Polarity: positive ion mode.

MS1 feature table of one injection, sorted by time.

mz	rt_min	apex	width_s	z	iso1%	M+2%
141.963	12.59	5.7e1	4	-	-	-
110.021	12.59	4.1e1	19	-	-	-
163.992	12.59	8.1e0	4	-	-	-
137.967	12.60	2.0e1	4	-	-	-
195.996	12.60	1.8e1	4	-	-	-
583.437	12.60	7.1e0	3	-	-	-
207.034	12.60	5.1e0	3	-	-	-
469.381	12.61	1.3e1	5	-	-	-
536.542	12.61	4.1e0	5	-	-	-
101.973	12.62	5.1e0	9	-	-	-
556.450	12.63	3.2e1	5	-	-	-
117.964	12.63	1.6e1	7	-	-	-
109.524	12.63	6.2e0	3	-	-	-
153.991	12.64	9.1e0	6	-	-	-
386.282	12.64	4.1e0	6	-	-	-
179.000	12.65	8.3e0	6	-	-	-
201.002	12.65	5.1e0	6	-	-	-
101.973	12.66	5.1e0	9	-	-	-
468.399	12.67	5.2e1	6	-	-	-
115.968	12.67	3.5e1	13	-	-	-
600.467	12.67	8.1e0	3	-	-	-
171.986	12.67	5.1e0	5	-	-	-
165.990	12.68	2.8e1	6	-	-	-
111.523	12.68	5.5e1	28	-	-	-
473.357	12.69	7.4e1	7	-	-	-
100.959	12.69	7.1e0	5	-	-	-
483.267	12.69	4.1e0	5	-	-	-
468.391	12.70	5.4e1	7	-	-	-
145.954	12.70	2.5e1	2	-	-	-
366.368	12.70	3.0e0	5	-	-	-
113.965	12.71	6.1e1	7	-	-	-
101.071	12.73	1.9e1	10	-	-	-
139.029	12.73	1.0e1	4	-	-	-
556.432	12.74	1.7e1	3	-	-	-
138.982	12.74	1.4e1	6	-	-	-
167.999	12.75	1.1e1	4	-	-	-
110.518	12.75	7.1e0	12	-	-	-
111.522	12.76	5.1e1	12	-	-	-
142.994	12.76	1.7e1	5	-	-	-
150.001	12.77	7.9e0	4	-	-	-
113.967	12.78	4.0e1	7	-	-	-
474.363	12.78	2.3e1	12	-	-	-
144.983	12.78	1.3e1	7	-	-	-
401.314	12.78	4.1e0	4	-	-	-
429.327	12.79	1.2e2	14	-	-	-
622.396	12.79	6.1e0	5	-	-	-
223.990	12.79	3.4e1	7	-	-	-
128.953	12.79	2.6e1	4	-	-	-
113.020	12.79	2.4e1	9	-	-	-
512.424	12.80	3.2e1	7	-	-	-
112.521	12.81	3.0e1	12	-	-	-
151.973	12.82	1.1e1	4	-	-	-
146.983	12.82	9.2e0	3	-	-	-
144.990	12.83	1.5e1	5	-	-	-
101.009	12.84	1.2e1	8	-	-	-
101.505	12.86	1.1e1	2	-	-	-
410.372	12.86	5.1e0	5	-	-	-
146.960	12.86	4.1e0	3	-	-	-
113.018	12.87	2.9e1	4	-	-	-
424.366	12.87	2.0e1	3	-	-	-
319.275	12.87	4.1e0	4	-	-	-
140.999	12.88	3.7e1	11	-	-	-
137.969	12.89	2.7e1	5	-	-	-
327.256	12.89	6.1e0	5	-	-	-
534.500	12.89	5.1e0	4	-	-	-
114.081	12.90	9.1e0	7	-	-	-
145.980	12.90	8.5e0	4	-	-	-
223.999	12.90	3.4e1	4	-	-	-
108.022	12.90	9.1e0	5	-	-	-
425.387	12.90	7.1e0	5	-	-	-
101.509	12.91	9.1e0	6	-	-	-
151.980	12.91	9.1e0	5	-	-	-
101.013	12.91	8.6e0	4	-	-	-
102.032	12.91	8.1e0	6	-	-	-
143.001	12.92	1.1e1	4	-	-	-
111.968	12.92	8.6e0	3	-	-	-
171.995	12.92	4.1e0	7	-	-	-
284.913	12.93	1.1e1	5	-	-	-
385.300	12.94	9.3e1	5	-	-	-
143.967	12.94	5.8e1	8	-	-	-
340.366	12.94	3.7e1	10	-	-	-
429.325	12.95	7.3e1	5	-	-	-
517.367	12.95	1.9e1	6	-	-	-
100.960	12.95	8.1e0	3	-	-	-
154.974	12.95	4.3e1	5	-	-	-
196.002	12.95	1.5e1	2	-	-	-
571.472	12.96	5.1e0	5	-	-	-
518.336	12.96	5.1e0	4	-	-	-
895.496	12.97	3.3e1	3	-	-	-
128.958	12.97	2.3e1	8	-	-	-
108.961	12.97	1.1e1	5	-	-	-
215.890	12.97	3.0e0	3	-	-	-
113.014	12.98	3.0e1	5	-	-	-
114.071	12.98	7.1e0	5	-	-	-
110.973	12.98	6.5e0	9	-	-	-
184.990	12.99	6.3e1	23	-	-	-
101.074	12.99	2.6e1	6	-	-	-
110.518	12.99	6.7e0	4	-	-	-
639.186	13.00	1.0e1	2	-	-	-
139.993	13.01	1.0e2	43	-	-	-
117.964	13.01	2.1e1	6	-	-	-
140.993	13.01	5.5e1	5	-	-	-
114.076	13.01	9.1e0	4	-	-	-
101.070	13.02	2.1e1	7	-	-	-
100.011	13.02	1.9e1	14	-	-	-
223.992	13.03	4.5e1	6	-	-	-
298.245	13.03	3.0e0	3	-	-	-
141.001	13.04	4.4e1	13	-	-	-
113.965	13.05	3.8e1	6	-	-	-
108.017	13.05	5.7e0	5	-	-	-
110.019	13.06	3.8e1	5	-	-	-
115.966	13.06	4.0e1	18	-	-	-
570.468	13.06	2.6e1	4	-	-	-
549.414	13.06	2.3e1	7	-	-	-
102.028	13.07	9.7e0	2	-	-	-
157.037	13.07	6.1e0	4	-	-	-
622.403	13.07	6.1e0	6	-	-	-
874.543	13.09	1.9e1	4	-	-	-
284.914	13.09	1.7e1	3	-	-	-
465.727	13.10	1.4e1	5	-	-	-
101.013	13.10	9.1e0	3	-	-	-
109.965	13.10	6.1e0	11	-	-	-
265.179	13.10	6.1e0	5	-	-	-
100.510	13.11	6.6e1	78	-	-	-
112.104	13.11	4.1e0	4	-	-	-
143.968	13.12	6.1e1	5	-	-	-
101.066	13.12	2.2e1	5	-	-	-
117.965	13.12	1.9e1	4	-	-	-
634.448	13.12	1.4e1	5	-	-	-
342.273	13.12	1.1e1	4	-	-	-
282.909	13.12	5.1e0	5	-	-	-
105.956	13.12	3.0e0	4	-	-	-
182.969	13.12	7.7e1	8	-	-	-
184.994	13.14	6.2e1	10	-	-	-
113.969	13.14	3.9e1	4	-	-	-
140.958	13.14	2.2e1	4	-	-	-
138.979	13.14	1.6e1	6	-	-	-
207.025	13.14	4.7e0	5	-	-	-
167.994	13.15	8.1e0	5	-	-	-
341.268	13.16	5.1e1	5	-	-	-
154.974	13.16	3.9e1	6	-	-	-
563.251	13.17	7.1e0	4	-	-	-
114.100	13.17	4.0e0	6	-	-	-
639.238	13.17	4.1e0	7	-	-	-
115.965	13.18	3.8e1	6	-	-	-
141.006	13.18	3.5e1	4	-	-	-
144.991	13.18	1.4e1	4	-	-	-
634.502	13.18	1.3e1	3	-	-	-
549.434	13.18	8.6e0	4	-	-	-
546.410	13.19	1.6e1	4	-	-	-
502.349	13.19	6.1e0	5	-	-	-
503.397	13.19	5.1e0	6	-	-	-
522.508	13.19	5.1e0	6	-	-	-
243.887	13.20	2.9e1	10	-	-	-
137.968	13.20	2.6e1	4	-	-	-
100.965	13.20	5.1e0	4	-	-	-
575.412	13.21	2.5e1	4	-	-	-
108.966	13.22	1.0e1	4	-	-	-
149.936	13.23	9.1e0	4	-	-	-
184.990	13.23	7.0e1	4	-	-	-
143.968	13.24	6.8e1	5	-	-	-
112.964	13.24	6.6e0	5	-	-	-
139.991	13.25	1.1e2	4	-	-	-
183.960	13.25	1.0e1	4	-	-	-
552.556	13.25	8.1e0	5	-	-	-
102.093	13.26	5.1e0	4	-	-	-
182.968	13.27	7.3e1	6	-	-	-
102.511	13.27	6.1e0	7	-	-	-
115.970	13.28	3.8e1	8	-	-	-
427.403	13.28	8.1e0	4	-	-	-
113.516	13.28	3.0e0	4	-	-	-
140.996	13.28	4.8e1	7	-	-	-
113.016	13.29	3.0e1	11	-	-	-
243.884	13.29	2.4e1	6	-	-	-
297.255	13.29	2.2e1	3	-	-	-
100.012	13.29	1.8e1	13	-	-	-
178.993	13.29	1.5e1	5	-	-	-
117.967	13.29	1.2e1	4	-	-	-
286.910	13.29	6.1e0	4	-	-	-
124.967	13.30	1.1e1	3	-	-	-
145.957	13.31	2.5e1	3	-	-	-
258.910	13.32	1.2e1	6	-	-	-
110.020	13.33	3.3e1	10	-	-	-
184.993	13.34	7.5e1	6	-	-	-
143.965	13.34	5.8e1	5	-	-	-
154.974	13.34	3.2e1	3	-	-	-
101.081	13.34	2.0e1	6	-	-	-
261.227	13.35	8.1e0	4	-	-	-
139.990	13.36	8.9e1	4	-	-	-
115.967	13.38	3.4e1	10	-	-	-
101.070	13.38	2.0e1	3	-	-	-
117.962	13.38	1.2e1	4	-	-	-
112.517	13.39	3.4e1	5	-	-	-
184.989	13.39	6.8e1	4	-	-	-
418.244	13.39	1.5e1	5	-	-	-
531.279	13.40	5.2e1	8	-	-	-
113.962	13.40	2.7e1	7	-	-	-
137.974	13.41	2.0e1	4	-	-	-
493.171	13.41	1.4e1	6	-	-	-
457.239	13.43	6.5e1	4	-	-	-
